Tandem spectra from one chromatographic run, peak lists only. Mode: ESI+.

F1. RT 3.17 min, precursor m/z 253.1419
strong (>30%): 253.139
medium (5-30%): 243.106 237.148 235.932 235.074 219.124 192.103 191.030 171.103 168.100 161.094 151.094 114.106 93.055

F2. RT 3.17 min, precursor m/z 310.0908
strong (>30%): 293.112 291.105 264.104 263.104 245.097 242.069 209.149 199.079 192.040 191.014 152.070 127.040 101.098 101.058

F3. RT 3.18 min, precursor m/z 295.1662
strong (>30%): 295.166
medium (5-30%): 293.292 269.008 266.150 256.796 252.981 235.056 191.096 190.070 177.002 171.142 151.077 139.118 139.051

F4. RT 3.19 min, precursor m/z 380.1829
strong (>30%): 371.226 364.200 362.203 323.974 271.046 248.141 218.083 213.112 206.116 199.124 155.096 133.093 102.067 89.062

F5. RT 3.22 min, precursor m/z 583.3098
strong (>30%): 396.212 395.204
medium (5-30%): 567.281 539.251 397.214 395.804 395.255 318.920 271.108 267.153 249.141 211.092 193.080 151.106

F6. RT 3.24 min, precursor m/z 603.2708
strong (>30%): 563.953 557.067 508.953 432.104 432.063 386.142 351.139 305.135 273.138 267.165 226.157 206.110 183.067 145.099

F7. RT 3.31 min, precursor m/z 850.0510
strong (>30%): 807.998 714.240 664.572 634.309 629.302 563.962 543.970 465.212 368.984 367.215 361.133 205.856 201.106 121.073

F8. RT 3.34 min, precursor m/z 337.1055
strong (>30%): 337.103 327.084 326.078 321.211 303.158 264.049 263.958 257.104 251.090 238.086 206.033 139.078 127.078 107.084

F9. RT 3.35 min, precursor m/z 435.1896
strong (>30%): 435.196 399.200 345.101 339.041 336.892 331.181 300.082 263.087 241.111 186.070 139.053 133.063 125.060 99.077

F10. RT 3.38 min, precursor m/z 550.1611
strong (>30%): 550.159 517.337 384.070 349.153 343.172 337.177 337.106 275.083 270.088 223.058 193.102 170.080 160.991 155.118

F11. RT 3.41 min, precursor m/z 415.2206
strong (>30%): 233.079
medium (5-30%): 413.118 381.216 381.192 379.253 356.877 236.038 234.089 205.126 192.103 159.054 147.076 101.060 99.045

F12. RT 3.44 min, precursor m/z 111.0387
strong (>30%): 109.016 100.031 99.014 88.019 87.005
medium (5-30%): 87.021

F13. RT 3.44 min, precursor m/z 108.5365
strong (>30%): 91.056 81.066
medium (5-30%): 98.009

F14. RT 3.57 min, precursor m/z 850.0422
strong (>30%): 850.055 811.102 808.999 808.004 547.039 509.146 471.066 333.130 319.933 245.932 236.955 229.927 181.050 129.048

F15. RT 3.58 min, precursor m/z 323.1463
strong (>30%): 323.148
medium (5-30%): 307.246 307.194 303.190 290.206 290.070 276.973 254.111 215.843 165.095 139.076 122.105 119.049 99.083

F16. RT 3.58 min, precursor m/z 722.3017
strong (>30%): 181.050
medium (5-30%): 645.735 368.881 361.111 345.173 343.101 331.153 303.141 271.099 219.109 199.060 183.048 182.054 108.041

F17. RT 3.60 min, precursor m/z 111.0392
strong (>30%): 100.019 99.894 88.024 87.007
medium (5-30%): 91.022

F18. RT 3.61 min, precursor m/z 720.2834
strong (>30%): 676.975 426.211 343.099 181.048 128.066
medium (5-30%): 637.201 537.194 467.255 405.084 331.161 319.183 225.088 199.058 163.080

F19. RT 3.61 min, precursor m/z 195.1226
strong (>30%): 195.121 188.022 179.001 178.183 177.012 170.989 168.103 151.018 135.091 135.075 135.042

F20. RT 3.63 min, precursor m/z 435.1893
strong (>30%): 435.194 433.229 419.295 417.214 415.177 399.296 283.074 261.137 213.107 198.154 175.066 167.068 133.070 107.054

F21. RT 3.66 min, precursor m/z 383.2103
strong (>30%): 383.213 381.193 381.057 342.046 264.185 239.146 222.142 220.940 201.061 185.082 181.082 171.062 109.064 82.025

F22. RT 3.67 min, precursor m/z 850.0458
strong (>30%): 850.046 807.996 696.001 692.131 676.183 675.975 583.955 535.269 451.233 417.063 343.085 245.103 187.083 184.971

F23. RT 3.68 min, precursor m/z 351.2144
strong (>30%): 349.208 313.212 289.155 262.858 251.166 251.118 238.080 232.172 175.108 165.052 163.104 157.020 141.087 140.083

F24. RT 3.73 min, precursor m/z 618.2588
strong (>30%): 616.341 615.247 599.429 581.316 471.062 353.202 349.194 335.191 293.180 280.165 237.115 223.129 184.155 169.829

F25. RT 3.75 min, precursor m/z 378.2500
strong (>30%): 361.084 342.222 323.184 297.210 259.251 250.092 232.072 231.125 217.151 179.108 175.068 129.048 113.059 87.043

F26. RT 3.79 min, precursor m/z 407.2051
strong (>30%): 405.191 387.197 372.188 309.169 302.218 283.040 281.164 276.130 255.040 250.190 227.126 203.094 169.089 161.097

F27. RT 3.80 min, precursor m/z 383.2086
strong (>30%): 383.209 381.191 367.199 363.214 343.150 339.082 333.201 227.201 209.123 161.099 159.077 139.108 123.047 121.064

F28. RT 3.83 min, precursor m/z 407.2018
strong (>30%): 407.205 365.286 315.214 311.186 310.127 273.178 251.162 245.137 223.061 196.105 164.078 163.046 115.042 109.062

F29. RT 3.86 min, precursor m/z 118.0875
strong (>30%): 118.086
medium (5-30%): 118.302

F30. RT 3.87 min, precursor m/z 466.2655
strong (>30%): 464.257 447.236 431.231 428.990 315.112 305.160 299.139 259.120 227.127 225.076 218.083 167.071 166.034 121.081

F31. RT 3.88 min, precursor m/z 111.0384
strong (>30%): 108.018 99.014 97.028
medium (5-30%): 96.008

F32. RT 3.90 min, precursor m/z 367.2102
strong (>30%): 367.209 265.148 251.184 216.103 211.063 196.103 195.121 195.096 119.082 116.062
medium (5-30%): 365.103 350.212 191.107 189.109

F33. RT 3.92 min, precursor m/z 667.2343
strong (>30%): 667.227 663.455 565.327 499.249 470.238 452.755 441.172 436.832 315.030 307.211 209.076 179.071 145.065 107.047

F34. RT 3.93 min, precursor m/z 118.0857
strong (>30%): 118.087
medium (5-30%): 100.505

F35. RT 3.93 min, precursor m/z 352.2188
strong (>30%): 352.214 305.760 302.148 223.058 206.133 198.107 171.119 151.035
medium (5-30%): 350.704 309.229 219.059 209.083 203.070 151.094

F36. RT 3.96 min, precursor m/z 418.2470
strong (>30%): 401.232 399.190 386.228 383.202 382.235 305.180 291.185 263.200 251.090 237.023 229.129 225.111 207.070 176.069

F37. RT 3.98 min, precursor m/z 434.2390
strong (>30%): 397.209 379.232 353.172 301.168 296.111 282.916 245.137 235.098 222.130 187.091 167.096 165.055 163.112 109.102

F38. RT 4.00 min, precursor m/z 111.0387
strong (>30%): 102.031 99.015 97.026 96.010 92.049 88.022

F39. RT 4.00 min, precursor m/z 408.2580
strong (>30%): 374.227 373.223 245.137 231.116 217.142
medium (5-30%): 391.253 356.224 336.098 320.239 299.191 203.124 181.101 133.093 129.089

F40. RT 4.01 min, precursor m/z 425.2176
strong (>30%): 425.211 396.840 388.203 366.225 337.144 320.157 251.077 228.129 199.031 166.093 153.089 125.111 117.092 110.103

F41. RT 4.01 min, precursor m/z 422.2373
strong (>30%): 420.236 405.276 387.201 365.198 349.231 336.966 269.184 245.139 231.114 227.127 171.114 148.120 99.077 97.102

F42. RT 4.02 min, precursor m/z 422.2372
strong (>30%): 387.210 385.255 385.219 384.183 362.116 349.283 286.886 281.067 243.120 227.128 189.117 187.143 125.095 93.074

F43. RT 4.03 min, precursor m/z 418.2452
strong (>30%): 385.221 383.205 367.218 342.241 329.151 323.184 311.200 285.074 264.103 245.137 243.121 205.078 181.047 162.057

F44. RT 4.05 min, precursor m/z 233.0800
strong (>30%): 233.082 218.144 197.112 189.974 183.048 123.082 90.980
medium (5-30%): 217.140 191.941

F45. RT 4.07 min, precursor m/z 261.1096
strong (>30%): 261.112
medium (5-30%): 252.105 243.124 243.047 227.159 219.200 218.039 214.083 207.150 207.101 198.121 143.992 124.086 93.068

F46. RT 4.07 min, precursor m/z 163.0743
strong (>30%): 145.109 143.996 130.005 125.986 105.033
medium (5-30%): 137.055

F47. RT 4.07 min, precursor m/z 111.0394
strong (>30%): 99.012 97.026 92.976 88.022 87.006

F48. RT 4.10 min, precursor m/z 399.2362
strong (>30%): 399.238 397.218
medium (5-30%): 368.205 339.038 297.686 258.017 247.018 211.126 209.123 192.106 191.033 181.079 155.068 151.059

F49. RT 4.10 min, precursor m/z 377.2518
strong (>30%): 359.247 217.147 125.094
medium (5-30%): 375.266 361.250 349.078 335.292 249.144 220.955 217.945 209.152 189.142 138.128 97.104

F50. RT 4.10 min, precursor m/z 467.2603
strong (>30%): 465.277 465.239 450.272 432.268 431.225 339.254 339.126 275.130 265.151 251.084 217.145 189.109 153.124 123.109

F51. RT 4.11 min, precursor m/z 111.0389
strong (>30%): 108.519 99.533 99.011 98.513 97.028
medium (5-30%): 111.041 100.756 99.515

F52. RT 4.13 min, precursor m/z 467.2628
strong (>30%): 467.264 465.152 465.062 449.295 431.472 394.199 337.111 336.240 319.186 306.080 193.121 176.117 139.050 99.045

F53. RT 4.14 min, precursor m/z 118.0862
strong (>30%): 118.085
medium (5-30%): 99.275

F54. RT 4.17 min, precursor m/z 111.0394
strong (>30%): 97.024 96.014

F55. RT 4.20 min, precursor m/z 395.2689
strong (>30%): 359.138 243.162 118.087
medium (5-30%): 393.182 379.243 335.216 265.151 197.117 188.956 154.011 134.007 119.093 118.067 93.082

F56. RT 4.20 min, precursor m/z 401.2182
strong (>30%): 401.213 289.224 278.182 249.153 221.112 209.115 195.143 189.109 180.035 171.119 170.153 165.090 125.097 121.099

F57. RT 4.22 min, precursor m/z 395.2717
strong (>30%): 377.317 377.283 373.354 359.130 315.126 288.123 283.144 261.114 244.870 243.128 241.170 206.081 137.095 118.086

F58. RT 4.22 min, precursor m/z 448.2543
strong (>30%): 434.214 433.206 155.069
medium (5-30%): 446.273 414.221 394.265 393.259 261.111 227.127 217.103 213.112 206.010 199.138 127.116

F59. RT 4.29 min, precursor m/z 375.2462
strong (>30%): 373.197 355.204 322.237 295.021 294.843 285.796 237.078 233.027 213.153 173.096 165.055 152.080 151.079 125.098

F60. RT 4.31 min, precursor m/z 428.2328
strong (>30%): 428.236 426.720 426.225 377.228 357.223 237.108 223.132 205.161 178.890 170.106 125.095 119.084 100.053 95.085

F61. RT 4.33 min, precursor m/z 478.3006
strong (>30%): 463.221 441.899 423.171 301.168 285.101 256.190 245.137 227.165 227.136 217.154 213.112 201.109 165.124 137.067

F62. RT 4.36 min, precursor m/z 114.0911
strong (>30%): 114.091
medium (5-30%): 97.032

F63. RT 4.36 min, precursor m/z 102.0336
strong (>30%): 97.022 88.021

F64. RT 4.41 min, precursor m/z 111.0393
strong (>30%): 111.037 109.037 108.023 105.011 99.010 91.026
medium (5-30%): 99.073

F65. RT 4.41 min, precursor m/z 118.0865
strong (>30%): 118.085
medium (5-30%): 118.209 117.829 117.015

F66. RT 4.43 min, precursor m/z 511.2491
strong (>30%): 511.255 509.233 425.132 323.141 304.170 293.163 275.130 267.117 251.178 207.061 194.084 183.099 149.097 114.095

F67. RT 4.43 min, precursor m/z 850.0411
strong (>30%): 808.003 474.260 392.102 357.138 261.104 233.083 209.086
medium (5-30%): 781.311 641.700 561.986 457.195 343.183 207.061 139.113

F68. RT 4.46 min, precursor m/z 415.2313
strong (>30%): 397.215 296.960 227.130 225.129 191.135 189.113 181.141 167.068 143.097 139.073 135.082 125.093 109.100 97.098

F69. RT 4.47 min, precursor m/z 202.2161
strong (>30%): 202.218
medium (5-30%): 187.094 159.968 154.072 137.134 131.978
weak (<5%): 132.056

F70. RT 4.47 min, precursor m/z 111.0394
strong (>30%): 97.030 91.054
medium (5-30%): 88.020

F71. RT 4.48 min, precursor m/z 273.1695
strong (>30%): 271.207 255.208 245.133 239.164 237.216 227.126 198.123 197.148 182.095 169.068 139.111 121.104 114.091 111.115

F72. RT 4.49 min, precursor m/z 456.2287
strong (>30%): 456.229 424.128 417.290 375.169 374.242 331.221 323.087 295.878 252.118 241.083 233.133 168.110 155.100 123.085

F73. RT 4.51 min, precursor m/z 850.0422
strong (>30%): 809.053 809.012 807.995 768.853 765.494 742.221 675.994 431.972 431.941 337.108 329.032 245.134 194.001 193.083

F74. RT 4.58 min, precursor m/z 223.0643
strong (>30%): 223.063 212.961 208.029 207.162 207.036 191.000 181.985 178.085 151.130 149.029 145.001 141.960

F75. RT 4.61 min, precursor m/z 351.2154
strong (>30%): 351.219 262.111 195.124 181.125 165.093 162.100 107.084 105.074
medium (5-30%): 349.201 335.223 306.135 190.094

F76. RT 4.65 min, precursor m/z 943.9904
strong (>30%): 943.990 533.193
medium (5-30%): 732.181 675.217 641.217 543.089 529.152 512.183 500.125 347.176 345.179 323.177 275.087 140.067

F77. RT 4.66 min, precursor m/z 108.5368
strong (>30%): 105.013 96.053 96.010 87.003

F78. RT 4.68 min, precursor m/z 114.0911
strong (>30%): 114.093
medium (5-30%): 97.065

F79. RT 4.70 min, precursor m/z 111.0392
strong (>30%): 106.013 100.033 96.047 87.002 81.870
medium (5-30%): 96.033

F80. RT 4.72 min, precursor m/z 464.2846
strong (>30%): 429.242 341.099 245.137
medium (5-30%): 428.673 427.295 411.237 327.113 232.933 227.130 193.085 189.115 149.024 125.058 105.039

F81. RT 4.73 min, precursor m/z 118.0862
strong (>30%): 118.087
medium (5-30%): 116.969

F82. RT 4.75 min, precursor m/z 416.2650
strong (>30%): 381.290 378.256 335.227 333.199 245.144 227.123 211.129 199.152 193.123 161.130 144.119 136.121 114.089 107.086

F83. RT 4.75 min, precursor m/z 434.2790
strong (>30%): 415.254 401.280 399.238 397.237 381.264 369.206 366.286 365.277 307.266 303.172 245.139 229.145 163.107 147.045

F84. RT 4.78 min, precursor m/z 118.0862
strong (>30%): 118.086
medium (5-30%): 100.027

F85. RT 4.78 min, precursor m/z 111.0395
strong (>30%): 100.033 99.012 97.029 88.025 87.003
medium (5-30%): 106.101

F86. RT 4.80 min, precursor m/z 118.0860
strong (>30%): 118.085
medium (5-30%): 116.548

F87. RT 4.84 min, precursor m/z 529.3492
strong (>30%): 529.356 495.357 389.226 301.845 279.995 261.130 245.141 241.159 241.120 183.102 171.093 140.064 131.084 127.109

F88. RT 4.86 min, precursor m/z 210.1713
strong (>30%): 195.123 193.097 191.113 189.074 188.981 139.137 138.128 132.086 130.130 101.104 100.098 99.991 80.946

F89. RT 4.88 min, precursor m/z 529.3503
strong (>30%): 529.349 495.339 479.296 458.305 419.079 361.734 351.255 233.122 219.106 167.107 147.120 113.064 80.056
medium (5-30%): 178.956

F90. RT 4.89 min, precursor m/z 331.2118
strong (>30%): 331.214 315.163 313.192 279.234 267.149 255.170 223.141 191.184 177.012 167.112 150.059 149.060 137.134 135.112

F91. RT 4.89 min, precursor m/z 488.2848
strong (>30%): 453.247 227.126
medium (5-30%): 345.193 301.206 262.926 231.138 230.144 228.130 225.070 145.099 124.084 103.074 95.084 87.049

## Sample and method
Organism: Homo sapiens
Instrument: maXis
Sample: time: week 1.5; material: skin swab, Foot; method: C18 positive ESI, maXis Q-TOF; treatment: no beauty products; clinical group: healthy
Dataset: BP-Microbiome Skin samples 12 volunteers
